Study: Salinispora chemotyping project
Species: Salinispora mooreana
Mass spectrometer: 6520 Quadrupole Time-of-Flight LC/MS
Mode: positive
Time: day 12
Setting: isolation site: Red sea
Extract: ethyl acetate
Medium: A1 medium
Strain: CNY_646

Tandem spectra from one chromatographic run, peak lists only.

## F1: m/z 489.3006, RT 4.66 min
Minor (below 5%): m/z 263.1377, 263.2765, 263.3260, 330.2099, 349.7641
Intermediate (5-30%): m/z 181.0715, 263.0229, 263.7461
Dominant (above 30% of base peak): m/z 165.0912, 263.0694

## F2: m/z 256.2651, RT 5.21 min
Dominant (above 30% of base peak): m/z 144.1408, 256.2617

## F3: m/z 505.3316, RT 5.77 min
Minor (below 5%): m/z 323.7980, 335.2188, 374.0550, 403.4413
Intermediate (5-30%): m/z 113.0302, 183.1014, 323.7354, 323.7542
Dominant (above 30% of base peak): m/z 113.0011, 323.2366

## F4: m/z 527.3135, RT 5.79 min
Minor (below 5%): m/z 383.2920, 502.0329, 523.9971, 524.0529
Intermediate (5-30%): m/z 205.0834, 317.0787, 345.2160
Dominant (above 30% of base peak): m/z 527.3119

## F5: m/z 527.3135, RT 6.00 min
Minor (below 5%): m/z 153.1292, 175.0978, 396.3992, 487.3269, 524.1641, 524.2600, 524.9534, 525.7764
Intermediate (5-30%): m/z 317.0718
Dominant (above 30% of base peak): m/z 527.3129
